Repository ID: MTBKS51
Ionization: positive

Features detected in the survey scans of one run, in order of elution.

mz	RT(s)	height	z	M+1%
497.458	1016	7.7e1	-	-
726.348	1016	5.0e1	-	-
383.318	1016	4.5e1	-	-
761.416	1016	1.4e2	-	-
744.413	1016	1.3e2	-	-
805.435	1016	1.2e2	-	-
674.615	1016	1.1e2	-	-
613.504	1016	1.1e2	-	-
762.449	1016	1.1e2	-	-
559.458	1016	1.0e2	-	-
737.394	1016	6.2e1	-	-
598.603	1016	4.2e1	-	-
740.468	1017	1.4e2	-	-
781.492	1017	1.4e2	-	-
692.399	1017	1.4e2	-	-
821.489	1017	1.3e2	-	-
729.477	1017	1.3e2	-	-
811.494	1017	1.2e2	1	51
626.542	1017	1.2e2	-	-
754.462	1017	1.1e2	-	-
533.468	1017	1.0e2	-	-
742.454	1017	8.9e1	-	-
525.500	1017	8.9e1	-	-
759.386	1017	7.8e1	-	-
596.480	1017	7.6e1	-	-
1484.922	1017	7.3e1	-	-
803.443	1017	6.4e1	-	-
646.384	1017	5.0e1	-	-
584.595	1017	4.7e1	-	-
461.343	1017	1.4e2	-	-
734.407	1017	1.2e2	1	51
804.465	1017	7.1e1	-	-
650.513	1017	5.5e1	-	-
1466.855	1017	4.7e1	-	-
672.405	1018	1.4e2	-	-
672.606	1018	1.1e2	-	-
533.459	1018	1.0e2	-	-
623.598	1018	9.0e1	-	-
575.423	1018	7.8e1	-	-
354.284	1018	6.1e1	-	-
730.699	1018	4.8e1	-	-
501.365	1018	1.4e2	-	-
725.348	1018	1.2e2	-	-
775.441	1018	7.7e1	-	-
500.499	1018	4.9e1	-	-
805.424	1019	1.4e2	-	-
553.529	1019	1.3e2	-	-
654.557	1019	1.0e2	-	-
453.404	1019	7.2e1	-	-
542.548	1019	4.1e1	-	-
647.592	1019	1.1e2	-	-
434.358	1019	5.7e1	-	-
584.473	1020	1.1e2	-	-
491.407	1020	1.0e2	-	-
459.346	1020	7.7e1	-	-
473.359	1020	7.4e1	-	-
639.508	1020	6.4e1	-	-
537.495	1020	1.4e2	-	-
595.574	1020	1.4e2	-	-
503.410	1020	9.5e1	-	-
515.404	1020	9.0e1	-	-
457.346	1020	5.4e1	-	-
694.685	1020	5.0e1	-	-
427.386	1020	4.1e1	-	-
621.587	1021	1.1e2	-	-
322.307	1021	1.1e2	-	-
384.343	1021	9.7e1	-	-
559.471	1021	8.7e1	-	-
493.423	1021	1.3e2	-	-
575.509	1021	1.2e2	-	-
226.177	1021	1.1e2	-	-
406.320	1021	8.6e1	-	-
746.538	1021	8.1e1	-	-
193.157	1021	6.0e1	-	-
433.340	1021	5.3e1	-	-
649.615	1022	1.1e2	-	-
447.348	1022	9.9e1	-	-
625.514	1022	9.6e1	-	-
672.616	1022	9.5e1	-	-
439.382	1022	8.9e1	-	-
718.687	1022	6.7e1	-	-
584.589	1022	5.6e1	-	-
968.591	1022	1.4e2	-	-
438.378	1022	1.4e2	-	-
468.371	1022	1.2e2	-	-
517.424	1022	1.1e2	-	-
929.539	1022	1.1e2	-	-
975.503	1022	9.9e1	1	62
513.395	1022	9.3e1	-	-
597.597	1022	8.1e1	-	-
889.504	1022	7.3e1	-	-
998.603	1022	6.7e1	-	-
976.521	1022	6.2e1	-	-
999.592	1022	5.1e1	-	-
933.486	1023	1.4e2	-	-
531.422	1023	1.3e2	-	-
640.544	1023	1.3e2	-	-
557.434	1023	1.3e2	-	-
465.396	1023	1.2e2	-	-
505.431	1023	1.2e2	-	-
476.397	1023	1.1e2	-	-
688.636	1023	1.1e2	-	-
701.576	1023	1.0e2	-	-
690.654	1023	1.0e2	-	-
659.593	1023	8.4e1	-	-
687.611	1023	7.3e1	-	-
788.581	1023	6.9e1	-	-
403.294	1023	6.2e1	-	-
791.549	1023	5.8e1	-	-
354.276	1023	5.8e1	-	-
409.339	1023	4.7e1	-	-
1038.627	1023	4.6e1	-	-
581.553	1023	1.4e2	-	-
684.566	1023	1.4e2	-	-
527.416	1023	1.2e2	-	-
504.435	1023	1.2e2	-	-
655.541	1023	1.0e2	-	-
501.394	1023	9.8e1	-	-
540.423	1023	9.6e1	-	-
488.396	1023	8.8e1	-	-
381.317	1023	7.5e1	-	-
625.623	1023	7.4e1	-	-
489.323	1023	7.2e1	-	-
910.462	1023	6.8e1	-	-
1024.625	1023	6.8e1	-	-
395.331	1023	6.3e1	-	-
420.345	1023	5.6e1	-	-
497.379	1023	4.7e1	-	-
702.517	1024	1.3e2	-	-
512.392	1024	1.3e2	-	-
495.444	1024	1.2e2	-	-
969.594	1024	9.5e1	-	-
453.396	1024	9.5e1	-	-
423.343	1024	8.9e1	-	-
893.455	1024	8.6e1	1	69
474.385	1024	8.1e1	-	-
392.296	1024	8.0e1	-	-
397.331	1024	7.0e1	-	-
367.305	1024	6.8e1	-	-
713.598	1024	6.7e1	-	-
444.336	1024	4.0e1	-	-
600.526	1024	1.4e2	-	-
557.443	1024	1.3e2	-	-
657.550	1024	1.1e2	-	-
511.480	1024	1.1e2	-	-
712.603	1024	1.0e2	-	-
597.472	1024	8.4e1	-	-
555.438	1024	7.9e1	-	-
527.515	1024	7.7e1	-	-
853.436	1024	7.4e1	-	-
481.326	1024	6.3e1	-	-
759.199	1025	1.4e2	-	-
674.619	1025	1.4e2	-	-
666.634	1025	1.3e2	-	-
490.417	1025	1.1e2	-	-
692.647	1025	1.0e2	-	-
462.386	1025	1.0e2	-	-
502.415	1025	1.0e2	-	-
499.386	1025	9.9e1	-	-
649.623	1025	9.7e1	-	-
728.561	1025	8.9e1	-	-
934.491	1025	7.5e1	-	-
570.574	1025	7.5e1	-	-
902.510	1025	4.3e1	-	-
512.500	1025	1.4e2	1	39
547.473	1025	1.4e2	-	-
561.488	1025	1.4e2	-	-
698.589	1025	1.4e2	-	-
635.594	1025	1.3e2	-	-
491.413	1025	1.2e2	-	-
476.404	1025	1.2e2	-	-
516.428	1025	1.2e2	-	-
569.450	1025	1.1e2	-	-
746.545	1025	1.0e2	-	-
623.506	1025	9.8e1	-	-
443.324	1025	9.3e1	-	-
848.472	1025	8.9e1	-	-
484.479	1025	8.5e1	-	-
102.088	1025	8.0e1	-	-
704.523	1025	6.8e1	-	-
471.356	1025	6.6e1	-	-
514.515	1025	5.7e1	-	-
434.359	1025	5.6e1	-	-
639.644	1025	5.5e1	-	-
412.371	1025	5.5e1	-	-
680.562	1025	5.3e1	-	-
667.667	1025	5.0e1	-	-
543.437	1026	1.3e2	-	-
559.471	1026	1.2e2	-	-
479.412	1026	1.2e2	-	-
690.641	1026	1.2e2	-	-
600.440	1026	1.0e2	-	-
700.543	1026	1.0e2	-	-
597.582	1026	1.0e2	-	-
583.576	1026	9.0e1	-	-
744.558	1026	8.5e1	-	-
411.351	1026	8.0e1	-	-
426.387	1026	7.5e1	-	-
665.636	1026	7.4e1	-	-
659.606	1026	7.2e1	-	-
689.648	1026	6.9e1	-	-
399.293	1026	6.3e1	-	-
591.389	1026	5.0e1	-	-
291.247	1026	4.6e1	-	-
751.489	1026	4.2e1	-	-
581.560	1026	1.4e2	-	-
539.507	1026	1.4e2	-	-
638.630	1026	1.1e2	-	-
498.490	1026	1.1e2	-	-
380.319	1026	1.0e2	-	-
541.537	1026	8.2e1	-	-
660.488	1026	7.9e1	-	-
421.341	1026	7.0e1	-	-
349.285	1026	4.8e1	-	-
409.349	1026	4.8e1	-	-
613.492	1027	1.4e2	-	-
584.479	1027	1.4e2	-	-
450.389	1027	1.3e2	-	-
609.589	1027	1.2e2	-	-
545.455	1027	1.2e2	-	-
641.537	1027	1.1e2	-	-
394.332	1027	9.5e1	-	-
680.665	1027	7.6e1	-	-
460.371	1027	7.5e1	-	-
644.468	1027	7.2e1	-	-
651.530	1027	6.7e1	-	-
146.979	1027	5.9e1	-	-
758.565	1027	5.4e1	-	-
537.148	1027	4.4e1	-	-
144.984	1027	1.2e2	-	-
451.383	1027	1.1e2	-	-
616.449	1027	9.7e1	-	-
661.478	1027	6.4e1	-	-
509.464	1028	1.5e2	-	-
493.431	1028	1.4e2	-	-
513.405	1028	1.1e2	-	-
393.309	1028	1.0e2	-	-
617.565	1028	8.1e1	-	-
541.430	1028	7.8e1	-	-
651.632	1028	7.6e1	-	-
583.474	1028	7.5e1	-	-
536.145	1028	6.9e1	-	-
352.296	1028	5.8e1	-	-
553.525	1028	1.4e2	-	-
503.406	1028	1.3e2	-	-
568.462	1028	1.2e2	-	-
475.387	1028	1.1e2	-	-
437.369	1028	1.1e2	-	-
436.376	1028	1.0e2	-	-
447.351	1028	9.2e1	-	-
407.327	1028	9.1e1	-	-
217.105	1028	8.3e1	-	-
740.624	1028	8.1e1	-	-
486.382	1028	7.1e1	-	-
612.614	1028	6.9e1	-	-
215.121	1028	4.0e1	-	-
591.543	1029	1.4e2	-	-
380.316	1029	1.2e2	-	-
487.373	1029	1.2e2	-	-
671.565	1029	1.1e2	-	-
475.382	1029	1.1e2	-	-
712.616	1029	1.0e2	-	-
470.448	1029	8.9e1	-	-
488.401	1029	8.6e1	-	-
569.563	1029	8.5e1	-	-
405.310	1029	8.3e1	-	-
435.358	1029	6.7e1	-	-
354.279	1029	6.1e1	-	-
511.382	1029	5.5e1	-	-
418.318	1029	4.5e1	-	-
512.503	1029	1.4e2	-	-
505.426	1029	1.4e2	-	-
527.410	1029	1.2e2	-	-
654.562	1029	1.2e2	-	-
696.613	1029	9.5e1	-	-
704.670	1029	9.4e1	-	-
425.367	1029	8.9e1	-	-
689.534	1029	7.4e1	-	-
383.329	1029	6.9e1	-	-
403.288	1029	5.9e1	-	-
372.292	1029	5.2e1	-	-
336.291	1029	5.2e1	-	-
772.561	1029	4.7e1	-	-
589.526	1030	1.3e2	-	-
379.296	1030	1.3e2	-	-
498.482	1030	1.0e2	-	-
661.608	1030	9.2e1	-	-
768.650	1030	6.4e1	-	-
513.499	1030	5.6e1	-	-
504.431	1030	1.4e2	-	-
640.545	1030	1.4e2	-	-
633.581	1030	1.4e2	-	-
523.473	1030	1.3e2	-	-
481.431	1030	1.2e2	-	-
463.381	1030	1.2e2	-	-
627.528	1030	1.2e2	-	-
467.408	1030	1.1e2	-	-
611.500	1030	1.1e2	-	-
599.484	1030	1.1e2	-	-
408.345	1030	1.0e2	-	-
616.446	1030	9.7e1	-	-
583.575	1030	9.6e1	-	-
514.417	1030	8.1e1	-	-
702.662	1030	7.6e1	-	-
460.366	1030	6.7e1	-	-
442.422	1030	5.1e1	-	-
612.516	1031	1.4e2	-	-
449.367	1031	1.1e2	-	-
439.378	1031	9.7e1	-	-
652.648	1031	9.4e1	-	-
429.308	1031	9.3e1	-	-
596.482	1031	7.6e1	-	-
733.502	1031	6.5e1	-	-
732.473	1031	6.5e1	-	-
848.464	1031	5.7e1	-	-
542.546	1031	5.6e1	-	-
406.330	1031	5.4e1	-	-
664.636	1032	1.4e2	-	-
638.625	1032	1.3e2	-	-
540.426	1032	1.0e2	-	-
688.518	1032	8.9e1	-	-
489.328	1032	8.6e1	-	-
709.502	1032	1.4e2	-	-
603.540	1032	1.3e2	-	-
585.477	1032	1.2e2	-	-
637.620	1032	9.7e1	-	-
661.619	1032	7.7e1	-	-
195.122	1032	5.3e1	-	-
654.571	1033	1.4e2	-	-
624.614	1033	1.4e2	-	-
680.461	1033	1.2e2	1	52
545.459	1033	1.1e2	-	-
731.470	1033	1.1e2	-	-
669.563	1033	8.6e1	-	-
484.469	1033	8.0e1	-	-
625.489	1033	7.2e1	-	-
736.508	1033	6.1e1	-	-
478.423	1033	1.4e2	-	-
497.465	1033	1.0e2	-	-
758.198	1033	6.4e1	-	-
691.668	1033	5.2e1	-	-
229.136	1033	4.2e1	-	-
676.636	1034	1.4e2	1	50
731.480	1034	1.2e2	-	-
657.549	1034	1.2e2	-	-
747.524	1034	1.0e2	-	-
399.308	1034	8.2e1	-	-
426.393	1034	7.8e1	-	-
644.477	1034	7.4e1	-	-
700.655	1034	6.9e1	-	-
584.590	1034	6.5e1	-	-
433.342	1034	6.4e1	-	-
402.283	1034	5.9e1	-	-
352.297	1034	5.9e1	-	-
382.330	1034	5.6e1	-	-
461.368	1034	1.2e2	-	-
718.688	1034	6.0e1	-	-
705.663	1034	6.0e1	-	-
642.565	1035	1.3e2	-	-
423.338	1035	1.1e2	-	-
273.163	1035	1.0e2	-	-
488.394	1035	9.7e1	-	-
625.607	1035	8.3e1	-	-
217.101	1035	8.0e1	-	-
661.487	1035	5.9e1	-	-
495.445	1035	1.3e2	-	-
543.436	1035	1.3e2	-	-
633.585	1035	1.2e2	-	-
473.353	1035	1.2e2	-	-
954.585	1035	1.0e2	-	-
453.400	1035	9.9e1	-	-
415.292	1035	9.7e1	-	-
583.460	1035	8.5e1	-	-
527.516	1035	7.8e1	-	-
533.353	1035	7.3e1	-	-
435.353	1035	6.9e1	-	-
472.367	1035	6.0e1	-	-
499.492	1035	5.8e1	-	-
666.539	1035	5.8e1	-	-
586.506	1036	1.5e2	-	-
658.599	1036	1.3e2	-	-
575.511	1036	1.3e2	-	-
512.394	1036	1.2e2	-	-
587.495	1036	1.2e2	-	-
473.361	1036	1.1e2	-	-
559.480	1036	1.1e2	-	-
420.330	1036	9.5e1	-	-
682.594	1036	8.9e1	-	-
528.531	1036	6.9e1	-	-
653.648	1036	5.8e1	-	-
760.570	1036	5.7e1	-	-
485.377	1036	1.5e2	-	-
609.591	1036	1.2e2	-	-
477.399	1036	1.1e2	-	-
408.351	1036	9.3e1	-	-
437.374	1036	8.8e1	-	-
417.303	1036	7.2e1	-	-
457.336	1036	5.5e1	-	-
870.684	1036	4.6e1	-	-
525.498	1037	1.3e2	-	-
